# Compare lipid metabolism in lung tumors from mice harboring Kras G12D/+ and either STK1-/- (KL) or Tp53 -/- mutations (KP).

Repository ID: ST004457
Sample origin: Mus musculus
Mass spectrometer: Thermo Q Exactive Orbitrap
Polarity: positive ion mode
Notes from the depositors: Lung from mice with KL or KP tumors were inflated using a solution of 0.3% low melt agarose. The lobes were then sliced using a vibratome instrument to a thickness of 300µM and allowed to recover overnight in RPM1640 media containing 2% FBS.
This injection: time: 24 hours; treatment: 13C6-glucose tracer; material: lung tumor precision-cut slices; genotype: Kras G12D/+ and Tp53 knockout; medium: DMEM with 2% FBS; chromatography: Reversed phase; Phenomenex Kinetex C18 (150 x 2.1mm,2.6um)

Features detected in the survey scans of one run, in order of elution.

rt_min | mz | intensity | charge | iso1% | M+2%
8.47 | 589.397 | 3.7e6 | 1 | 35 | 6
8.49 | 550.388 | 2.3e6 | 1 | 33 | 12
8.50 | 563.552 | 8.7e5 | 1 | 37 | 8
8.51 | 666.472 | 1.9e6 | 1 | 35 | -
8.56 | 543.419 | 2.5e6 | 1 | 32 | 6
8.60 | 678.471 | 2.4e6 | 1 | 38 | 11
8.76 | 830.555 | 1.5e6 | 1 | 50 | -
8.77 | 530.359 | 9.5e5 | 1 | 34 | -
8.78 | 565.400 | 3.3e6 | 1 | 31 | 5
8.79 | 508.377 | 4.2e6 | 1 | 30 | 4
8.79 | 734.570 | 8.7e5 | 1 | 43 | -
8.80 | 538.387 | 1.5e6 | 1 | 28 | -
8.80 | 551.392 | 8.5e5 | 1 | 27 | 8
8.82 | 510.392 | 3.4e6 | 1 | 32 | 5
8.87 | 501.372 | 1.9e6 | 1 | 29 | 5
8.92 | 959.493 | 1.3e6 | 1 | 59 | 20
8.96 | 594.413 | 2.4e6 | 1 | 34 | 7
8.97 | 771.646 | 4.8e6 | 1 | 49 | 13
8.97 | 793.628 | 2.1e6 | 1 | 48 | 12
9.14 | 655.585 | 3.1e6 | 1 | 40 | 8
9.18 | 790.559 | 6.5e6 | 1 | 47 | 13
9.18 | 793.569 | 1.4e6 | 1 | 44 | 9
9.18 | 755.560 | 1.1e6 | 1 | 50 | 10
9.18 | 760.515 | 8.0e5 | 1 | 49 | -
9.23 | 793.627 | 8.2e6 | 1 | 47 | 12
9.25 | 656.405 | 1.7e6 | 1 | 33 | 29
9.26 | 552.402 | 2.1e6 | 1 | 33 | 13
9.28 | 959.492 | 4.2e6 | 1 | 61 | 20
9.28 | 954.536 | 1.4e6 | 1 | 56 | 20
9.30 | 812.542 | 9.6e5 | 1 | 46 | 8
9.30 | 620.429 | 1.5e6 | 1 | 38 | 8
9.37 | 657.235 | 2.2e6 | 1 | 25 | 6
9.37 | 905.478 | 1.2e6 | 2 | 88 | -
9.39 | 578.418 | 8.1e5 | 1 | 39 | 14
9.44 | 928.735 | 1.3e6 | - | - | -
9.44 | 619.614 | 8.0e5 | 1 | 45 | 10
9.47 | 883.556 | 1.2e6 | - | - | -
9.52 | 508.436 | 3.2e6 | 1 | 35 | 29
9.59 | 915.560 | 1.5e6 | 1 | 53 | -
9.59 | 925.520 | 9.6e5 | 1 | 55 | -
9.62 | 788.543 | 3.4e6 | 1 | 43 | -
9.64 | 962.526 | 1.3e6 | 1 | 54 | -
9.64 | 978.592 | 9.5e5 | 1 | 61 | 23
9.64 | 965.536 | 8.6e5 | 1 | 50 | 16
9.64 | 957.570 | 6.2e6 | 1 | 59 | 19
9.64 | 960.580 | 4.6e6 | 1 | 47 | 15
9.64 | 914.526 | 1.7e6 | 1 | 52 | 19
9.64 | 1002.592 | 1.4e6 | 1 | 55 | -
9.65 | 909.571 | 8.7e6 | 1 | 51 | 17
9.65 | 912.581 | 2.5e6 | 1 | 45 | 15
9.65 | 599.503 | 1.3e6 | 1 | 39 | 8
9.65 | 575.503 | 1.1e6 | 1 | 46 | -
9.66 | 936.580 | 4.7e6 | 1 | 45 | 13
9.66 | 938.526 | 2.3e6 | 1 | 58 | 16
9.66 | 941.575 | 1.1e6 | 1 | 58 | -
9.66 | 607.443 | 1.1e6 | 1 | 41 | -
9.67 | 604.433 | 1.5e6 | 1 | 37 | 15
9.67 | 941.536 | 8.0e5 | 1 | 48 | -
9.68 | 823.657 | 5.0e6 | 1 | 55 | 14
9.68 | 625.453 | 2.0e6 | 1 | 29 | 9
9.69 | 747.526 | 2.1e6 | 1 | 36 | 7
9.69 | 826.507 | 1.1e6 | 1 | 48 | -
9.70 | 947.586 | 8.6e5 | 1 | 63 | 22
9.70 | 644.425 | 8.5e5 | 1 | 34 | -
9.74 | 867.560 | 9.4e5 | 1 | 51 | -
9.75 | 538.423 | 7.9e5 | 1 | 31 | -
9.78 | 983.586 | 2.5e6 | 1 | 55 | 20
9.78 | 720.517 | 8.8e5 | 1 | 42 | -
9.78 | 1028.608 | 1.2e6 | 1 | 64 | -
9.79 | 748.548 | 5.7e6 | 1 | 42 | 6
9.79 | 935.586 | 4.0e6 | - | - | -
9.79 | 940.542 | 8.3e5 | - | - | -
9.80 | 959.586 | 6.2e6 | 1 | 55 | 20
9.80 | 962.596 | 1.5e6 | 1 | 47 | 17
9.80 | 964.542 | 1.2e6 | 1 | 63 | 16
9.80 | 938.596 | 1.0e6 | 1 | 50 | 19
9.81 | 606.476 | 2.2e6 | 1 | 38 | 6
9.82 | 803.543 | 6.3e6 | 1 | 51 | 14
9.82 | 798.587 | 1.9e6 | 1 | 55 | 13
9.86 | 1010.597 | 2.1e6 | 1 | 60 | -
9.87 | 946.530 | 2.8e6 | 1 | 62 | -
9.87 | 786.512 | 8.0e5 | 1 | 44 | -
9.88 | 684.304 | 1.8e6 | 1 | 36 | 10
9.89 | 789.611 | 1.8e6 | 1 | 50 | 16
9.90 | 986.597 | 4.6e6 | 1 | 58 | -
9.91 | 660.304 | 5.2e6 | 1 | 34 | 8
9.91 | 818.590 | 1.9e6 | 1 | 52 | 15
9.92 | 893.576 | 4.9e6 | 1 | 57 | -
9.92 | 922.531 | 4.6e6 | 1 | 51 | -
9.92 | 955.591 | 1.8e6 | 1 | 56 | -
9.92 | 678.314 | 1.7e6 | 1 | 30 | 8
9.92 | 900.550 | 1.1e6 | 1 | 53 | -
9.94 | 931.591 | 4.2e6 | 1 | 53 | -
9.95 | 988.608 | 1.0e6 | 1 | 55 | -
9.95 | 936.547 | 8.7e5 | 1 | 59 | -
9.99 | 895.589 | 1.1e6 | 1 | 44 | 18
9.99 | 922.601 | 1.6e6 | 1 | 39 | 12
9.99 | 585.524 | 1.5e6 | 1 | 45 | 12
9.99 | 924.546 | 1.2e6 | 1 | 53 | -
9.99 | 902.565 | 1.2e6 | 1 | 54 | 16
